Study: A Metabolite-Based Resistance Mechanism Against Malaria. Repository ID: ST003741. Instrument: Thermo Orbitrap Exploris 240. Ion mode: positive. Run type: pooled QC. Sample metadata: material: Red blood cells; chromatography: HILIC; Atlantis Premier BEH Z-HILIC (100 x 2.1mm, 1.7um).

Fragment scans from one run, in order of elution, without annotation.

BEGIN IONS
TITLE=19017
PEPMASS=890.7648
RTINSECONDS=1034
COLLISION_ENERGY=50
400.160 187
412.220 198
445.210 219
466.274 244
467.189 294
484.286 232
524.249 307
546.260 247
553.310 438
621.340 183
637.335 313
654.357 950
655.364 320
656.372 247
726.380 190
749.436 296
767.440 999
768.445 357
772.423 380
772.926 182
795.414 262
813.424 182
820.484 241
866.505 497
867.507 228
876.480 183
END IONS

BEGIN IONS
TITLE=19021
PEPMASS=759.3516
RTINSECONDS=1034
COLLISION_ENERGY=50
654.357 999
751.405 908
END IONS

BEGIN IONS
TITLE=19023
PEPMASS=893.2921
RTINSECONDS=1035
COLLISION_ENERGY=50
527.794 380
654.361 999
655.356 388
767.450 588
820.487 461
866.503 497
891.428 491
END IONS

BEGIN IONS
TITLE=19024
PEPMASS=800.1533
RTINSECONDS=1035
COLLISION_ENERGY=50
451.132 813
454.217 780
462.993 813
478.893 788
497.916 900
512.433 868
524.279 749
550.306 730
559.583 783
561.178 888
571.766 755
593.695 947
594.278 831
653.859 730
654.358 999
780.150 716
END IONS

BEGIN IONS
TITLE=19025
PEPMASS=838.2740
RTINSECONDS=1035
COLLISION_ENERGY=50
92.102 395
110.071 999
366.316 454
377.203 519
END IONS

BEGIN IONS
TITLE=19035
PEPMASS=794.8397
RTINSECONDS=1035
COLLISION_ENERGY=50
110.072 844
122.449 695
228.428 999
313.542 571
352.482 586
385.202 619
END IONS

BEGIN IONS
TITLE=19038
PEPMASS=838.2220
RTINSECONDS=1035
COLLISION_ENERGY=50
95.195 412
95.257 454
107.160 424
108.363 463
110.071 999
147.466 399
228.430 646
368.412 428
622.746 417
END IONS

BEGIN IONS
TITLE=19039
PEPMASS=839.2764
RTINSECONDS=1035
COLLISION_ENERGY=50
110.072 999
120.081 395
127.930 263
129.103 386
246.174 266
309.739 370
END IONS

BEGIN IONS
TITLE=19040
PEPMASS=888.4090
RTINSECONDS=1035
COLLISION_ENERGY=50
110.071 999
120.081 360
131.055 239
718.815 210
END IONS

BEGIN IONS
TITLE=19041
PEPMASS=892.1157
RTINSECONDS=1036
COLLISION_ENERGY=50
654.359 761
767.435 999
846.156 626
END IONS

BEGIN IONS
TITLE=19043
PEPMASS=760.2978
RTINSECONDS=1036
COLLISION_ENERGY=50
775.245 952
3714.700 999
END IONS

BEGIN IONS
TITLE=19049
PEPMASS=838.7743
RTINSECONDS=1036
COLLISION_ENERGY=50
110.072 999
120.081 761
129.103 630
136.077 374
331.865 331
357.810 281
566.634 293
END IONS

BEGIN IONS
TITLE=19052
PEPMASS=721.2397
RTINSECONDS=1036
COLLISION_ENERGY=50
654.353 579
673.995 483
719.213 999
721.250 677
END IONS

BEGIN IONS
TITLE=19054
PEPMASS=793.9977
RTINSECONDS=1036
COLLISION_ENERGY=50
90.303 754
100.806 667
110.072 999
200.200 761
295.420 780
END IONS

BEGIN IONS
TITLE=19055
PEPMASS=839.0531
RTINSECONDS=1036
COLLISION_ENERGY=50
110.071 999
120.082 360
129.103 417
194.851 239
END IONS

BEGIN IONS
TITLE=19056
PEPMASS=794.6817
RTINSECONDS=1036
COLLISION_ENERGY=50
84.081 999
183.851 871
291.253 809
589.124 796
END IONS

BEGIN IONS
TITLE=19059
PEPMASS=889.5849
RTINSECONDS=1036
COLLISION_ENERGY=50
407.261 929
499.898 894
527.439 871
561.667 829
586.284 916
624.215 937
645.689 873
657.788 824
668.339 907
721.460 809
759.753 960
783.087 924
803.179 835
828.456 999
END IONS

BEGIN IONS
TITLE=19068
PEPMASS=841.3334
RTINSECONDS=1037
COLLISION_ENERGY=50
445.211 273
466.277 274
467.190 475
476.265 292
524.246 220
538.228 431
546.261 244
553.305 565
554.290 278
607.357 211
612.376 252
637.333 374
654.355 994
655.362 402
656.369 369
693.384 349
749.445 273
750.428 245
767.440 999
768.444 536
772.415 313
772.924 311
790.415 216
791.424 217
808.429 211
813.425 354
820.482 286
831.466 216
END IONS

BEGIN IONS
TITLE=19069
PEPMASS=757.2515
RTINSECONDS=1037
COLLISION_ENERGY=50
467.190 647
470.268 448
476.265 515
538.227 594
541.278 553
553.315 797
567.852 465
605.501 479
645.358 494
654.358 999
END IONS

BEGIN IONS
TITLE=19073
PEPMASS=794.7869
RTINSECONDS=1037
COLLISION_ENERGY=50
614.037 999
END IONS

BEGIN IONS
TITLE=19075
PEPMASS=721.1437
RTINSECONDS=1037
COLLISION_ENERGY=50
424.984 722
466.086 719
654.357 972
719.447 999
END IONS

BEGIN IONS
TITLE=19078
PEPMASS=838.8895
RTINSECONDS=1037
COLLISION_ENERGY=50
110.072 999
120.081 607
129.102 399
138.977 344
END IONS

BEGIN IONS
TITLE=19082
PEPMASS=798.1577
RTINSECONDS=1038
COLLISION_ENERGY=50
654.366 999
END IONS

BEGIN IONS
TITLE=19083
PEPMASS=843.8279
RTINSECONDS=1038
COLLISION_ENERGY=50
573.315 581
654.348 999
841.459 534
END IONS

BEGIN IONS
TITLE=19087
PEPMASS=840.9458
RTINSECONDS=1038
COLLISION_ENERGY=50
400.161 222
445.212 177
466.277 271
467.189 408
476.265 237
524.248 232
527.797 171
538.227 278
553.312 373
554.309 171
637.326 341
654.356 999
655.357 330
656.373 259
693.388 314
737.390 194
749.447 201
767.440 907
768.453 390
772.428 394
772.925 226
813.425 191
820.489 304
839.438 193
END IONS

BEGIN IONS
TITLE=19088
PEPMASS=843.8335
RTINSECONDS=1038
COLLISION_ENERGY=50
528.291 457
541.771 497
654.362 621
655.369 432
684.371 436
767.448 999
804.892 599
END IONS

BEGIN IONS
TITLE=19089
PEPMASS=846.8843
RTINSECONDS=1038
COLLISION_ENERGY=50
411.856 855
767.450 999
END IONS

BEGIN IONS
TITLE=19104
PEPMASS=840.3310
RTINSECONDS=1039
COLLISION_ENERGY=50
627.403 921
654.350 999
END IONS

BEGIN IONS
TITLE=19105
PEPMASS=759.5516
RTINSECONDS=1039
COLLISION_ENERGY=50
412.410 803
506.775 999
END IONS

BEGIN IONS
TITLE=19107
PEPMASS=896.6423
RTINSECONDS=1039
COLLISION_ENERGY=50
654.359 971
760.371 999
END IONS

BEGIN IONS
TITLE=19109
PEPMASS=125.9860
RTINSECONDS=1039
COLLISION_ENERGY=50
41.213 354
43.789 362
71.800 386
90.012 414
108.044 999
END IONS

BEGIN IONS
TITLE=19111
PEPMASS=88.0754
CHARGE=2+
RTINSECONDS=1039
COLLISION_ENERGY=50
43.018 173
70.065 432
88.076 999
END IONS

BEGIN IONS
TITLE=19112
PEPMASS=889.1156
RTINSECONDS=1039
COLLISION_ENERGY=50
101.688 143
110.071 999
120.081 405
129.102 372
198.716 126
228.417 217
END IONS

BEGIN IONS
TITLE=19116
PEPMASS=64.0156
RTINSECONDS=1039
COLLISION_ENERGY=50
44.389 842
48.253 999
54.742 943
END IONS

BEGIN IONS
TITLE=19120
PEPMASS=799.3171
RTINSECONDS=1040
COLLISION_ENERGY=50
543.582 697
654.360 999
730.027 859
767.448 885
END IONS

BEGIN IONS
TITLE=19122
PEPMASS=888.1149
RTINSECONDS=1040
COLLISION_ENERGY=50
433.742 856
684.447 999
END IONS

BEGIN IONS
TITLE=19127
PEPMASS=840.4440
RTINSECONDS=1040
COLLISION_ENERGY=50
654.358 999
699.882 537
767.441 666
END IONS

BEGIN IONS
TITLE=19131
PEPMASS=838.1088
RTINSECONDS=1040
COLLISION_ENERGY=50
110.072 999
228.420 880
260.463 440
END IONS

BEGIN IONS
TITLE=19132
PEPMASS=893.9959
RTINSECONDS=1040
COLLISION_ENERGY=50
534.161 692
654.352 769
726.414 649
767.446 999
892.305 691
END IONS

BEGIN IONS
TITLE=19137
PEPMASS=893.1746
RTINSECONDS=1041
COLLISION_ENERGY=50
443.708 799
654.361 999
726.402 791
732.403 667
751.391 780
767.447 826
END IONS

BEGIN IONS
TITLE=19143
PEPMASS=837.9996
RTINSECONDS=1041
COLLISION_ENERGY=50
412.902 999
END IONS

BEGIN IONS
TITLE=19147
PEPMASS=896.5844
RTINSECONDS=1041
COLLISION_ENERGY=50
493.376 713
852.760 999
END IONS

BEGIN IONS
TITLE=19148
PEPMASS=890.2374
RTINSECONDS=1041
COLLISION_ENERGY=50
400.163 413
412.218 225
441.194 221
466.277 253
467.188 243
524.249 307
553.311 604
554.303 240
607.356 194
636.347 204
637.328 292
654.359 961
655.364 228
699.414 194
726.376 212
728.393 203
732.415 263
750.423 262
751.425 266
767.445 999
768.440 234
772.429 374
809.432 194
820.484 490
851.502 199
866.509 449
867.519 233
887.999 318
END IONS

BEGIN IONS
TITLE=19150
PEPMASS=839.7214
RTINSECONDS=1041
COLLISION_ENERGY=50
110.071 999
116.395 131
120.081 347
129.102 377
179.752 155
296.482 167
END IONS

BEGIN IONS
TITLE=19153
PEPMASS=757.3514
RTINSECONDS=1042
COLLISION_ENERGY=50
424.429 343
454.382 374
467.190 571
536.292 422
538.231 525
553.315 560
575.324 535
636.841 405
654.358 999
655.364 510
693.375 432
736.398 400
749.439 628
END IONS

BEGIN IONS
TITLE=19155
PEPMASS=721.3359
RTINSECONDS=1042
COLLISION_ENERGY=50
449.259 999
END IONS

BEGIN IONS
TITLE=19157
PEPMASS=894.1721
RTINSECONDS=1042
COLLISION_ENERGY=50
654.357 999
821.479 838
END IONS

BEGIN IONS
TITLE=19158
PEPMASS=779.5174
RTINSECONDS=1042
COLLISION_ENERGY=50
685.433 999
END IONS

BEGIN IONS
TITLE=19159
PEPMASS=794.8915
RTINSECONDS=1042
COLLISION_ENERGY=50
126.879 766
192.776 827
434.289 999
513.321 766
END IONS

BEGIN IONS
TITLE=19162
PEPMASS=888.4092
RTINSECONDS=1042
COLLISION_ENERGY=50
110.071 999
129.103 243
148.808 238
556.758 229
643.123 240
END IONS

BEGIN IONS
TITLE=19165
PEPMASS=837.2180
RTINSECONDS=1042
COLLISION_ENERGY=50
110.071 999
181.929 267
411.145 240
425.794 251
440.076 240
END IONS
